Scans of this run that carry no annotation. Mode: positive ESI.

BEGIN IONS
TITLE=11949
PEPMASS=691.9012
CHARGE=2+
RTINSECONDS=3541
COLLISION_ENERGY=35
473.354 76
516.344 9
572.378 11
617.366 22
626.393 17
673.297 5
674.041 5
679.226 11
680.323 8
723.833 5
733.804 6
781.618 8
793.495 4
811.266 8
829.028 5
836.219 6
867.440 10
892.499 43
908.214 5
910.501 100
968.603 5
1207.463 6
END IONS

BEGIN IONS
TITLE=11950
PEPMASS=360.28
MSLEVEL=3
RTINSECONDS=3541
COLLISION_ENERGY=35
217.144 6
245.048 100
END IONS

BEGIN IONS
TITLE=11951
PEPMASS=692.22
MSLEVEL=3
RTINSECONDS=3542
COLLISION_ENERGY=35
217.079 2
244.985 2
285.155 11
380.292 7
408.378 8
419.860 3
430.355 9
448.136 100
507.461 5
529.430 13
545.239 72
664.297 71
END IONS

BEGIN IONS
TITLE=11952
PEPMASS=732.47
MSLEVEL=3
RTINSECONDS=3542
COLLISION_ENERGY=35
442.380 5
470.316 4
488.389 8
567.344 3
585.387 100
586.386 5
670.510 3
END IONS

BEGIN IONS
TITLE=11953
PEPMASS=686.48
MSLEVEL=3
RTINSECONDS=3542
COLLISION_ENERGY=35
279.046 6
306.338 4
380.108 2
402.351 31
403.549 3
442.404 100
443.630 4
461.265 2
470.350 10
501.348 26
567.681 4
569.627 2
573.473 2
596.765 2
614.503 43
624.474 47
625.431 2
642.288 8
669.724 4
END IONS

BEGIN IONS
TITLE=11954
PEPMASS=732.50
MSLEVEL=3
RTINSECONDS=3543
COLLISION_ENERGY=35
442.323 7
448.343 2
470.365 4
488.330 8
567.428 3
585.412 100
586.552 19
END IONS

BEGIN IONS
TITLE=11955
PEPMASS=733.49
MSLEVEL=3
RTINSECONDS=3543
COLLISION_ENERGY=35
442.402 4
443.310 5
470.505 6
471.294 5
488.366 6
489.395 8
524.503 2
548.388 2
568.461 3
585.420 56
586.383 100
587.416 7
END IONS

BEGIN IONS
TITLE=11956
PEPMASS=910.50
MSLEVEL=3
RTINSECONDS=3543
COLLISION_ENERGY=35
298.462 7
413.053 12
478.070 6
514.256 8
516.490 7
606.095 7
624.277 19
652.309 6
669.465 4
707.627 22
725.308 20
765.382 5
783.355 7
811.183 8
892.550 100
END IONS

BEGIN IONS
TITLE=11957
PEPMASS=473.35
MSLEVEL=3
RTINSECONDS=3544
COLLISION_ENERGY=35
126.045 7
179.851 5
194.623 6
245.146 17
261.201 5
263.126 16
279.239 15
342.146 12
358.524 14
360.274 32
376.347 100
386.062 8
404.614 3
427.277 9
455.240 19
END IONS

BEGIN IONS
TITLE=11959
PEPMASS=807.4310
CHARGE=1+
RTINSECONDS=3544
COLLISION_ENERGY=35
245.162 13
360.190 100
408.346 4
448.062 14
523.376 45
545.205 12
622.301 7
664.200 15
692.210 88
789.504 2
END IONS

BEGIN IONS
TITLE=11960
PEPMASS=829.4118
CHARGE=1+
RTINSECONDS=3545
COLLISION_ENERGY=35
382.324 2
545.491 5
585.464 6
586.407 3
644.481 3
686.502 17
687.543 6
714.428 7
715.501 2
732.461 100
733.507 43
734.516 3
785.620 3
END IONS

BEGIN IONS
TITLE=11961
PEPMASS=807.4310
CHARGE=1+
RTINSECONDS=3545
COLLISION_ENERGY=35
245.154 7
245.987 7
360.149 66
361.304 64
448.304 10
523.300 18
524.365 27
525.428 7
545.196 12
546.353 15
547.096 7
623.235 9
664.562 14
693.058 100
694.184 21
695.869 7
710.168 9
716.637 6
779.948 11
785.506 10
790.434 17
793.225 6
END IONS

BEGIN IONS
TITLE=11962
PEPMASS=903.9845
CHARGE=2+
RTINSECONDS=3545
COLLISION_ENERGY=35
491.473 17
735.514 85
757.591 9
790.563 77
791.550 79
806.433 75
821.559 26
837.180 11
839.257 9
874.648 8
875.488 11
876.570 15
964.386 10
992.443 8
1001.654 100
1004.916 8
1011.910 18
1014.939 10
1048.587 10
1072.685 97
1316.814 55
1751.382 8
END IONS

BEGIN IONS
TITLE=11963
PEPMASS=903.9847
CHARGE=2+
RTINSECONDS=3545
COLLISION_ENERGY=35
594.420 14
735.254 23
744.575 10
790.616 100
791.594 46
806.749 12
875.690 18
879.911 14
880.579 6
886.006 18
926.899 6
991.111 8
1001.726 28
1004.898 6
1019.401 13
1036.915 14
1039.337 14
1072.581 17
1085.428 6
1122.396 8
1316.892 6
1783.112 38
END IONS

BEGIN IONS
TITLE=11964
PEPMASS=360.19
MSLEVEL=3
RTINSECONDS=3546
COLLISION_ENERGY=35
217.142 9
245.125 100
END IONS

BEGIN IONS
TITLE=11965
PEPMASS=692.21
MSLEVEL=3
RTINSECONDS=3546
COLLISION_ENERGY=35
217.086 5
285.143 13
380.209 6
408.265 12
409.406 2
418.586 3
419.745 6
446.867 5
448.176 100
479.485 2
517.281 3
529.292 11
544.652 3
545.351 94
603.415 2
647.611 3
663.539 5
664.163 83
END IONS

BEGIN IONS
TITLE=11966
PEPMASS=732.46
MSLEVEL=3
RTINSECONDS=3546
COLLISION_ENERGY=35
442.414 7
448.310 2
470.317 5
488.336 7
567.329 5
585.419 100
586.516 18
END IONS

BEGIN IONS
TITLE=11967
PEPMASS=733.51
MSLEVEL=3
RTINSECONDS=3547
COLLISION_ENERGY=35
442.419 3
443.369 3
470.354 3
471.334 4
488.390 4
489.389 4
548.469 4
568.499 4
585.414 48
586.421 100
587.450 5
671.388 5
689.551 2
715.356 2
END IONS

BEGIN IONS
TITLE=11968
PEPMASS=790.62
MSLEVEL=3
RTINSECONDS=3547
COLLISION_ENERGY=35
215.589 2
244.532 4
295.597 4
331.993 2
334.290 2
433.389 3
449.280 8
481.379 19
528.473 4
546.608 9
580.367 3
643.422 100
644.532 51
776.341 4
END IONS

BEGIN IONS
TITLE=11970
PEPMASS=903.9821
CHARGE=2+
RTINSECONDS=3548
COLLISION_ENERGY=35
326.219 4
491.342 20
641.447 6
643.601 5
735.522 76
744.688 6
745.513 6
772.931 5
790.535 63
791.580 46
806.492 90
821.312 10
885.690 6
886.777 8
935.030 9
942.013 9
1001.635 100
1002.864 7
1071.076 5
1072.737 95
1073.782 5
1316.718 47
END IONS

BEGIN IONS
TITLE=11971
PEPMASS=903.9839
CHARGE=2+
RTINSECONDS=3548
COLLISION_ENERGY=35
481.289 3
495.387 2
594.799 9
643.424 7
735.347 2
739.148 4
744.647 8
745.427 2
772.622 4
790.485 100
791.644 37
806.454 4
875.582 6
876.561 2
885.605 2
1001.670 3
1017.228 3
1032.670 4
1072.780 3
1324.270 2
1763.758 6
END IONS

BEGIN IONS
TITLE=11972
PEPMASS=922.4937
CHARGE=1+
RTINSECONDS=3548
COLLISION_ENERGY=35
575.683 12
638.456 12
677.976 37
708.558 18
726.675 34
735.602 46
762.569 15
763.785 31
783.547 16
807.818 53
808.619 38
809.487 100
810.879 20
823.860 12
834.895 12
893.729 46
894.833 90
904.675 42
906.191 23
906.840 27
907.780 34
914.225 61
END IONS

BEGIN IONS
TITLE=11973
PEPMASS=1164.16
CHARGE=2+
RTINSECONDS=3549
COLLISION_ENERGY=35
898.695 17
1048.515 12
1151.829 16
1461.004 16
1584.914 12
1886.140 20
1894.327 23
1937.934 14
1945.680 35
1946.510 12
1948.692 13
1958.083 17
1965.196 24
1968.782 14
1969.570 17
1975.706 100
1979.511 16
1983.478 26
1987.193 24
1989.734 71
1993.182 66
1996.704 36
END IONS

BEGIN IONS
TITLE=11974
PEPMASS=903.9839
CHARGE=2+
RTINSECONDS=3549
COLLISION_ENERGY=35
495.581 5
594.467 4
595.483 4
643.460 3
735.439 10
744.211 3
745.673 10
773.548 5
790.724 25
791.561 100
792.566 28
806.439 6
807.662 3
837.165 4
876.605 3
1001.756 8
1002.733 8
1049.612 3
1052.526 3
1072.913 5
1073.686 8
1317.787 4
END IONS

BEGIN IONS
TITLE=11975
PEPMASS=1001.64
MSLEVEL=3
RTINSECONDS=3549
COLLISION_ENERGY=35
902.625 19
957.812 2
973.523 100
984.335 2
END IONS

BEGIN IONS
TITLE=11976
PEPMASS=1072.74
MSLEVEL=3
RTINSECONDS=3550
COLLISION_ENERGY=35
476.470 2
904.711 8
944.932 9
1001.023 5
1044.778 100
1055.781 11
END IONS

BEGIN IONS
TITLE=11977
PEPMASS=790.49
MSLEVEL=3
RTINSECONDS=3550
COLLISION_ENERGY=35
382.105 2
481.345 13
546.526 8
547.347 3
580.599 4
597.574 4
643.550 100
644.536 16
773.541 2
END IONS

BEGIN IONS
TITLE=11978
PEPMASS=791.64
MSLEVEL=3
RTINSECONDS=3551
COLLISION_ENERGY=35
334.144 4
382.460 11
383.582 4
403.308 4
481.223 17
482.410 23
529.514 3
547.563 21
580.609 2
581.392 4
626.549 2
633.961 3
643.625 46
644.616 100
END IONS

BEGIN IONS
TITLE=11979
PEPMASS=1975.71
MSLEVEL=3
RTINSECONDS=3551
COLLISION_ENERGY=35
1797.963 3
1819.046 28
1852.758 6
1882.119 6
1926.396 3
1928.218 4
1935.892 19
1936.746 3
1940.300 7
1941.760 3
1945.270 3
1947.525 6
1951.379 13
1955.222 5
1957.080 100
1958.692 10
1960.926 4
1969.153 4
1970.844 3
1971.466 9
1973.203 4
1973.890 4
END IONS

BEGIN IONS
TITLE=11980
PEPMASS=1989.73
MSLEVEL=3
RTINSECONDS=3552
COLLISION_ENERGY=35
1825.904 18
1854.802 21
1928.587 31
1931.755 14
1933.052 19
1939.976 18
1941.004 26
1941.875 11
1946.865 7
1948.739 37
1950.203 9
1954.428 30
1956.915 11
1959.264 100
1962.190 10
1969.550 9
1971.159 20
1972.422 10
1980.103 7
1981.781 14
1985.789 48
1987.122 19
END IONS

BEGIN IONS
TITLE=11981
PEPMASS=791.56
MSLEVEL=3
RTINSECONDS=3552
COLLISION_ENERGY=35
482.563 7
546.336 6
547.389 7
548.285 3
580.362 3
643.579 28
644.431 100
645.435 7
END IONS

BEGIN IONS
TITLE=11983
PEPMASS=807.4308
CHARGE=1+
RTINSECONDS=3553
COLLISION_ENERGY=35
245.166 17
285.162 2
360.180 100
361.336 17
408.279 4
448.196 14
449.241 2
523.272 45
524.352 11
545.263 13
622.345 7
663.943 9
664.718 3
692.235 80
693.299 17
767.385 2
END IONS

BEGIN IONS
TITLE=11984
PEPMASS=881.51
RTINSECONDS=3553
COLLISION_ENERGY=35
342.152 6
376.377 4
473.404 100
568.503 3
572.464 23
715.834 6
750.245 21
823.026 3
831.134 2
843.530 3
847.644 4
849.026 3
854.412 16
860.077 3
END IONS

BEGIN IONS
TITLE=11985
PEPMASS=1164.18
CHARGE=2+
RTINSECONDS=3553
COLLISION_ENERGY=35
866.229 15
898.906 19
1048.636 21
1094.688 15
1104.998 18
1151.712 14
1216.597 10
1264.884 15
1428.451 19
1460.997 11
1584.989 19
1886.038 19
1924.262 16
1929.468 23
1938.562 9
1947.298 41
1952.832 20
1964.471 25
1971.648 100
1990.117 48
1993.656 23
1994.417 49
END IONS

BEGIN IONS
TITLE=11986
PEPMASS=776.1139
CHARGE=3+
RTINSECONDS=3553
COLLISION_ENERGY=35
737.053 41
844.286 9
859.631 17
882.454 13
941.091 18
1027.924 10
1048.535 23
1770.041 9
1852.705 9
1886.011 9
1913.555 10
1924.758 11
1947.813 11
1954.514 82
1955.730 9
1970.006 22
1973.614 100
1975.911 22
1979.453 16
1982.229 38
1994.806 30
1999.612 74
END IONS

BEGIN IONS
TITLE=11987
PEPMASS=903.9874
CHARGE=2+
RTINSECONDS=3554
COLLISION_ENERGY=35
382.327 5
491.246 3
495.417 7
594.434 5
595.527 4
643.568 3
644.445 4
735.470 12
744.693 12
745.680 7
772.618 5
790.524 100
791.580 86
792.602 4
806.469 17
821.509 4
854.409 3
995.529 4
1001.684 23
1019.857 4
1072.696 17
1316.866 10
END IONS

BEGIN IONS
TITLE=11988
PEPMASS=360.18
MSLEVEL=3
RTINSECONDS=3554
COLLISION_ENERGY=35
217.220 8
245.123 100
263.206 7
END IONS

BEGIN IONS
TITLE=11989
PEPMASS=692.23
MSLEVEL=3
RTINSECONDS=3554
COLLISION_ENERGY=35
285.284 6
408.222 31
448.063 63
470.773 12
529.215 10
545.182 100
664.299 44
684.586 6
END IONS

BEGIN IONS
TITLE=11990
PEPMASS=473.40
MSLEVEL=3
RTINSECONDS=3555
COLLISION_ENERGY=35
217.346 9
233.224 3
245.211 18
279.141 17
342.268 26
358.281 5
360.313 61
376.275 100
386.094 3
427.304 9
455.286 5
END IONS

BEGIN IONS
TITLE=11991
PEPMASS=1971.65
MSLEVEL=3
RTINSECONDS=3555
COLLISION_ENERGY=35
1766.551 6
1826.557 12
1832.590 12
1856.294 7
1881.374 26
1885.666 9
1905.945 10
1914.427 28
1917.857 12
1920.946 14
1923.584 16
1926.837 6
1936.433 90
1945.761 31
1949.147 13
1951.364 100
1954.719 43
1955.403 9
1958.448 24
1961.198 13
1966.492 6
1967.399 13
END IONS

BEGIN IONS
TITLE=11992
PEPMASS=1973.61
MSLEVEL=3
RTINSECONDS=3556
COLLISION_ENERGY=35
1810.704 8
1865.713 33
1876.882 10
1884.806 13
1893.796 33
1908.399 9
1922.281 8
1927.955 31
1931.061 20
1933.086 12
1936.541 42
1941.396 10
1945.820 9
1946.794 9
1948.311 14
1952.726 47
1963.209 28
1964.898 9
1966.059 57
1968.848 30
1970.206 8
1971.243 100
END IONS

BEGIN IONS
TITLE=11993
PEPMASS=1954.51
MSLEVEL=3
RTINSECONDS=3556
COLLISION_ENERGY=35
1820.969 3
1834.089 3
1839.026 3
1870.513 4
1877.224 3
1894.677 34
1896.217 11
1899.607 3
1904.498 4
1908.708 9
1909.892 8
1916.713 3
1917.928 3
1929.566 4
1934.685 11
1937.269 6
1940.689 39
1941.716 14
1944.061 7
1945.260 100
1948.506 3
1954.496 7
END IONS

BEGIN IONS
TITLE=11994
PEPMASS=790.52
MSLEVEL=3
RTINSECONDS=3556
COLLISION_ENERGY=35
382.276 4
481.351 6
546.488 7
547.372 3
580.463 4
643.512 100
644.531 45
746.663 2
END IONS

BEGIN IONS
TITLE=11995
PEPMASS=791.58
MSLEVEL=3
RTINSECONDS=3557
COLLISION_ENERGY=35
382.429 3
403.271 2
481.539 6
482.409 5
546.262 2
547.560 5
643.647 40
644.586 100
645.575 3
773.513 4
END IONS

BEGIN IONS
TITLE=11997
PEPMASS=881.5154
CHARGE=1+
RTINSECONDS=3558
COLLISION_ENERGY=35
342.054 3
473.371 100
572.378 20
671.354 3
750.311 20
848.248 2
854.101 3
867.148 3
868.116 2
END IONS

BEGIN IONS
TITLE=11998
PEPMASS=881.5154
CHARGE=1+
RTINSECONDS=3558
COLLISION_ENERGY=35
342.184 6
376.314 3
455.188 2
473.317 100
474.364 41
553.319 2
572.324 19
573.446 7
672.401 3
713.601 3
750.287 16
751.390 13
803.474 3
810.544 9
811.640 3
846.224 4
848.757 3
854.068 10
854.923 3
859.459 3
863.098 5
865.152 4
END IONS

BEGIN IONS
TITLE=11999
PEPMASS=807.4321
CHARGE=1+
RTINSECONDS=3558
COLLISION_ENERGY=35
244.964 10
360.282 100
448.012 12
491.540 11
523.383 61
524.276 13
545.363 14
621.410 12
622.490 8
630.666 8
663.603 16
664.473 15
692.266 83
710.589 12
771.442 19
782.512 14
785.130 17
787.355 8
788.388 21
790.565 16
794.854 18
800.118 10
END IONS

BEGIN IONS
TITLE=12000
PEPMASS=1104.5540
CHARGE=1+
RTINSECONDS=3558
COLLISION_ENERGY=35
962.621 5
963.636 2
977.577 2
1005.640 6
1059.616 9
1060.707 7
1076.695 100
1077.791 20
1086.628 4
1087.657 7
END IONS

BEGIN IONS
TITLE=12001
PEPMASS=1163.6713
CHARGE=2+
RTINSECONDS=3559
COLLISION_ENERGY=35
898.671 29
1105.092 46
1133.701 23
1152.067 28
1265.006 20
1585.147 26
1885.948 20
1920.668 32
1937.406 61
1942.807 24
1945.743 52
1951.069 25
1958.062 41
1963.679 21
1965.021 56
1968.791 46
1984.188 49
1985.072 30
1985.773 21
1991.937 24
1992.744 100
1995.999 51
END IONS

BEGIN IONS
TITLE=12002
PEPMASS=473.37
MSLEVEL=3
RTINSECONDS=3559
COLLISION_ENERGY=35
216.971 3
245.120 24
279.160 18
341.568 4
342.247 22
360.282 62
376.280 100
427.516 4
455.250 6
END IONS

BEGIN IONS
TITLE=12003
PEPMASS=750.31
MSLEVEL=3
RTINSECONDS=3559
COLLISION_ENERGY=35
314.155 12
342.203 100
409.465 14
540.187 21
552.536 22
651.845 46
722.679 14
END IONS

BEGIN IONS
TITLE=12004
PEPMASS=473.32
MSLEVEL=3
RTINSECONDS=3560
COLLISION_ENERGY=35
195.223 11
217.244 6
218.225 4
233.159 2
245.102 34
263.112 3
279.179 18
342.258 44
360.290 85
361.414 3
376.312 100
377.525 2
386.299 6
396.172 2
427.617 4
455.273 9
END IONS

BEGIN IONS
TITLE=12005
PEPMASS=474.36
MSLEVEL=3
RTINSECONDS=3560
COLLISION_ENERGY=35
133.767 6
196.075 3
234.157 5
245.258 5
246.141 9
263.226 3
264.108 8
278.873 2
280.268 18
342.230 8
359.333 4
360.283 9
361.393 55
376.417 45
377.219 100
428.542 15
END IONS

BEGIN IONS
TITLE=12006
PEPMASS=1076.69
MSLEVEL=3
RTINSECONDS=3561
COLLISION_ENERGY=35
553.315 19
669.607 49
712.592 40
766.501 46
814.741 20
832.588 59
859.972 17
865.804 25
866.676 24
887.626 22
903.581 27
913.720 93
934.600 19
937.567 22
960.590 33
962.559 21
977.536 35
991.660 23
993.670 53
1005.756 50
1058.927 45
1059.754 100
END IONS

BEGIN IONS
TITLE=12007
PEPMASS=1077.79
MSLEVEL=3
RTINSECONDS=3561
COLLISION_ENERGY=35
604.383 8
669.955 21
670.648 13
713.442 29
753.294 8
766.636 18
832.896 20
833.600 15
892.454 8
913.544 17
914.566 28
934.835 8
938.740 8
961.562 14
963.689 31
978.838 8
980.631 10
993.830 17
994.684 17
1006.812 19
1032.723 10
1060.828 100
END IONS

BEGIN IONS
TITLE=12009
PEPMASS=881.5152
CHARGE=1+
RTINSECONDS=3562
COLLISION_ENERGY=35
342.174 4
376.250 3
473.434 100
572.479 12
733.732 4
736.961 2
750.157 15
750.778 2
798.820 2
854.290 7
864.147 3
END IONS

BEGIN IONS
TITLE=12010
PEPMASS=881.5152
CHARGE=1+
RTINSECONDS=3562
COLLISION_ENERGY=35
342.235 8
376.281 4
473.330 100
474.497 16
572.398 18
573.305 8
671.675 3
685.398 3
748.007 3
750.310 20
751.196 6
795.239 3
810.558 15
811.541 3
821.369 4
855.829 4
857.777 3
859.551 2
862.807 4
863.444 4
864.346 3
869.573 8
END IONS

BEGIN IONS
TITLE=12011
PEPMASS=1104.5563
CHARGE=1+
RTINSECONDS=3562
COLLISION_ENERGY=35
603.652 2
669.512 3
745.496 4
953.617 3
962.702 5
977.605 4
1005.408 4
1033.737 3
1035.643 3
1046.588 2
1047.887 2
1059.782 8
1060.571 6
1076.620 100
1077.720 23
1086.613 7
1087.717 7
END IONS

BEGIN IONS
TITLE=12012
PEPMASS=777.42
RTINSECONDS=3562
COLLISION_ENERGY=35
245.149 24
360.251 100
418.156 19
446.277 10
491.175 9
507.315 8
515.240 6
523.275 51
577.037 7
622.187 23
634.076 22
662.306 75
669.490 6
693.386 6
728.661 6
731.786 21
737.153 9
738.005 58
738.727 19
755.068 6
759.577 8
765.294 7
END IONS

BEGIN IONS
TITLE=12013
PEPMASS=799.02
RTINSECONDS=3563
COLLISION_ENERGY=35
412.261 2
545.348 6
555.468 7
639.418 3
640.608 3
644.590 5
656.559 20
684.494 9
702.488 100
739.184 4
742.879 5
745.307 6
755.547 4
761.818 4
763.536 3
766.815 3
771.287 3
781.428 8
783.663 4
785.289 7
786.204 3
788.113 8
END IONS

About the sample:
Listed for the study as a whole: food metagenome, blank sample
Acquired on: LTQ-FT (Thermo Fisher Scientific)
Run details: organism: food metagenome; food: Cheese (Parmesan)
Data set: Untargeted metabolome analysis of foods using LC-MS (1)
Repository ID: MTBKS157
